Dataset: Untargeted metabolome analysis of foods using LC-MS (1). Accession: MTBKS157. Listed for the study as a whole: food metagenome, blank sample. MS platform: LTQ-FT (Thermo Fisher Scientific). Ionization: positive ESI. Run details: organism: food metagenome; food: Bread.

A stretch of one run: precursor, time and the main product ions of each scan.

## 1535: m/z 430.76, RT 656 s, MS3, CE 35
main peaks (over 20%):
362.8273
other peaks (up to 20%):
226.8499; 294.8320

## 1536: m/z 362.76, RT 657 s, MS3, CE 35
main peaks (over 20%):
226.8876
other peaks (up to 20%):
158.8439

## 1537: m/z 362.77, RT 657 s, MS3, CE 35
main peaks (over 20%):
226.9212
other peaks (up to 20%):
158.9121

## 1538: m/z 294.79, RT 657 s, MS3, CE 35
main peaks (over 20%):
226.9703

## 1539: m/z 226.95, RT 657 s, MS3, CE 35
main peaks (over 20%):
158.7967
other peaks (up to 20%):
90.8322

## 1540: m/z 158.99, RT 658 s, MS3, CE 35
main peaks (over 20%):
90.8716

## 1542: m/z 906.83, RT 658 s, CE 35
main peaks (over 20%):
634.6497; 702.7532; 770.6121; 838.6815
other peaks (up to 20%):
430.8444; 498.8688; 566.8309; 872.6768

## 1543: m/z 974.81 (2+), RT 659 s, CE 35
main peaks (over 20%):
702.7173; 770.5933; 838.6016; 906.6368
other peaks (up to 20%):
634.6777; 940.7354; 1450.2438; 1586.2211; 1883.9481; 1932.3871

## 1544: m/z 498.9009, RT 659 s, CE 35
main peaks (over 20%):
362.8365; 430.8059
other peaks (up to 20%):
226.9718

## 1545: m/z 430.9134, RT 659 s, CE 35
main peaks (over 20%):
362.8085
other peaks (up to 20%):
226.9673; 294.8217

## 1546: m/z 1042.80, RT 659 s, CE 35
main peaks (over 20%):
906.5322
other peaks (up to 20%):
596.7139; 634.8453; 770.8106; 788.0905; 838.5198; 845.7384; 974.3885

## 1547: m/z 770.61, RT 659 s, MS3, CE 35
main peaks (over 20%):
498.6966; 566.7663; 634.7210; 702.6671
other peaks (up to 20%):
362.9139; 430.8442; 567.3742

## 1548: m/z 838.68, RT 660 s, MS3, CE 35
main peaks (over 20%):
566.7461; 702.7208; 770.6570
other peaks (up to 20%):
430.7283; 634.6476

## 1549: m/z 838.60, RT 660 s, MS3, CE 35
main peaks (over 20%):
566.8392; 634.6086; 702.7243; 770.6656
other peaks (up to 20%):
430.9762; 498.6733

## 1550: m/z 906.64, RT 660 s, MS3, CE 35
main peaks (over 20%):
634.3843; 702.7703; 770.5771
other peaks (up to 20%):
430.5834; 498.8362; 566.4302; 635.1722; 715.8101; 838.9100

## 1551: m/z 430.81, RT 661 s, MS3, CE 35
main peaks (over 20%):
362.7565
other peaks (up to 20%):
226.8575; 294.8022

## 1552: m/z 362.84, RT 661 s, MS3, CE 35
main peaks (over 20%):
226.9210
other peaks (up to 20%):
158.9394; 294.9296

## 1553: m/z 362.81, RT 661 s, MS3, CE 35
main peaks (over 20%):
226.8829
other peaks (up to 20%):
158.8806

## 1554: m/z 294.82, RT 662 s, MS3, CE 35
main peaks (over 20%):
226.8783

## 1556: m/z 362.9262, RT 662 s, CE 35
main peaks (over 20%):
226.8309
other peaks (up to 20%):
158.8692

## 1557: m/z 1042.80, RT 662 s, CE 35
main peaks (over 20%):
501.4747; 618.7222; 671.5482; 672.4227; 787.8042; 906.6246; 910.6781; 954.5553; 997.3583; 1042.8083

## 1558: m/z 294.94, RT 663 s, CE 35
main peaks (over 20%):
226.8501

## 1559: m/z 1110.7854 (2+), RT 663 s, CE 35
main peaks (over 20%):
1953.7247; 1977.8724; 1993.3625; 1994.3864; 1999.8108
other peaks (up to 20%):
1932.5922; 1934.2063; 1968.4908; 1975.5812; 1995.7698

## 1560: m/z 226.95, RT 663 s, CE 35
main peaks (over 20%):
158.8502
other peaks (up to 20%):
90.8784

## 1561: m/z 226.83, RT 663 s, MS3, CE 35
main peaks (over 20%):
158.8465
other peaks (up to 20%):
90.8923

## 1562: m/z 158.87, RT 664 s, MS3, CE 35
main peaks (over 20%):
90.8965

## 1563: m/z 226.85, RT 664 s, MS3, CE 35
main peaks (over 20%):
158.8663
other peaks (up to 20%):
90.8924

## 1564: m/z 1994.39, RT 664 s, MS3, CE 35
main peaks (over 20%):
1847.8076; 1935.6299; 1954.8079; 1971.4473; 1974.0178; 1976.5366; 1979.9304; 1984.3042; 1990.6711
other peaks (up to 20%):
1942.7483

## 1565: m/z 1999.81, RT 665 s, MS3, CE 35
main peaks (over 20%):
1892.9370; 1908.8994; 1932.4275; 1938.4412; 1941.5969; 1959.4065; 1963.4753; 1978.0017; 1984.4246; 1989.8489

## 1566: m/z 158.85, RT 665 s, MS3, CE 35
main peaks (over 20%):
90.9041

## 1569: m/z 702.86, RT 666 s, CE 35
main peaks (over 20%):
430.8099; 566.7418; 634.6702
other peaks (up to 20%):
362.8384; 498.7401

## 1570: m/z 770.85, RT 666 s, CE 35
main peaks (over 20%):
498.7636; 566.7048; 634.7222; 702.6715
other peaks (up to 20%):
362.8741; 430.9027

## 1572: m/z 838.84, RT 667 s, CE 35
main peaks (over 20%):
566.8133; 634.6313; 702.6476; 770.6412
other peaks (up to 20%):
430.8649; 498.8641; 703.2779

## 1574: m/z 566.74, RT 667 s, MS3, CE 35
main peaks (over 20%):
430.7823
other peaks (up to 20%):
362.8118; 498.7374

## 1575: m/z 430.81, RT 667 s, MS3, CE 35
main peaks (over 20%):
362.8000
other peaks (up to 20%):
226.9642; 294.7898

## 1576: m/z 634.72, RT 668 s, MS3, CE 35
main peaks (over 20%):
430.8724; 498.8019; 566.7904
other peaks (up to 20%):
226.9508; 362.8522

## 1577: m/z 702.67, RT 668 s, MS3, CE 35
main peaks (over 20%):
430.8533; 566.8822; 634.6939
other peaks (up to 20%):
362.8864; 498.9221; 657.5039

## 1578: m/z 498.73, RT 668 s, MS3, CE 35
main peaks (over 20%):
362.7450; 430.8033
other peaks (up to 20%):
226.9766

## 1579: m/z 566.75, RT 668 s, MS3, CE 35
main peaks (over 20%):
430.8204
other peaks (up to 20%):
362.8221; 498.8509

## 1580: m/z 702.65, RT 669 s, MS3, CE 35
main peaks (over 20%):
430.8491; 566.8610; 634.8352
other peaks (up to 20%):
362.6179; 498.7551; 566.2556

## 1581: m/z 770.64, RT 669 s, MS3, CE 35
main peaks (over 20%):
445.6227; 518.0965

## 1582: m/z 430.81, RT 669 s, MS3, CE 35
main peaks (over 20%):
362.7220
other peaks (up to 20%):
226.9536; 294.7546

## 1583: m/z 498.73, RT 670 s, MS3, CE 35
main peaks (over 20%):
362.8707; 430.8529
other peaks (up to 20%):
226.7974

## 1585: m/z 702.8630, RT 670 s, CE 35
main peaks (over 20%):
430.8111; 566.7475; 634.6628
other peaks (up to 20%):
362.8041; 498.8805

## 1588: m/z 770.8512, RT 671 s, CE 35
main peaks (over 20%):
498.7592; 566.6818; 634.7654; 702.6292
other peaks (up to 20%):
362.8102; 430.7853

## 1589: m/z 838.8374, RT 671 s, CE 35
main peaks (over 20%):
403.3578; 634.9272; 685.4816; 702.3223; 702.9589; 770.7582; 814.9276
other peaks (up to 20%):
586.0477; 790.7173; 803.5555

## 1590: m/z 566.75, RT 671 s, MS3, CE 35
main peaks (over 20%):
430.7855
other peaks (up to 20%):
362.8835; 498.8579

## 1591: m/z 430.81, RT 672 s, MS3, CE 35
main peaks (over 20%):
362.8393
other peaks (up to 20%):
226.8031; 294.2870; 294.9147

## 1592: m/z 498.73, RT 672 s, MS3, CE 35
main peaks (over 20%):
362.8116; 430.7838
other peaks (up to 20%):
226.8525

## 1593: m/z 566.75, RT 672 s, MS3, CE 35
main peaks (over 20%):
430.8004
other peaks (up to 20%):
362.8710; 498.7491

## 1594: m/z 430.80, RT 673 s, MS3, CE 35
main peaks (over 20%):
362.7291
other peaks (up to 20%):
226.9785; 294.7290

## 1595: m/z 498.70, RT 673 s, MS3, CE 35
main peaks (over 20%):
362.7473; 430.7268
other peaks (up to 20%):
159.0133; 222.5982; 226.9363; 363.3755; 397.1791

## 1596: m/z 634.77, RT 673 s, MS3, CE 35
main peaks (over 20%):
430.9048; 498.7896; 566.7453
other peaks (up to 20%):
362.6919; 430.2906; 506.9805

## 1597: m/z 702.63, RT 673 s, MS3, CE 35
main peaks (over 20%):
412.8333; 567.0029; 576.5240; 634.9920
other peaks (up to 20%):
431.0450

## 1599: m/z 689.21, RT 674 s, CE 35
main peaks (over 20%):
347.2189; 509.2039; 527.2281; 629.3575
other peaks (up to 20%):
365.1803; 510.1818; 528.3385; 552.7066; 620.6496; 671.3351

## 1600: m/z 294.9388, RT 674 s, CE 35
main peaks (over 20%):
226.8508

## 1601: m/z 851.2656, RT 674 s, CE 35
main peaks (over 20%):
509.3389; 527.3339; 671.3286; 689.2878; 791.2771
other peaks (up to 20%):
347.2035; 365.2299; 731.3693; 792.3066; 833.4597

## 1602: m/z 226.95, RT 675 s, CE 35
main peaks (over 20%):
158.8468
other peaks (up to 20%):
90.9273

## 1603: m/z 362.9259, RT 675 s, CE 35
main peaks (over 20%):
226.9075

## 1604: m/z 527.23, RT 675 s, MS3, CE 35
main peaks (over 20%):
347.2092; 365.1520; 467.2488
other peaks (up to 20%):
185.0181; 203.2574; 407.1937; 468.3230; 509.2773
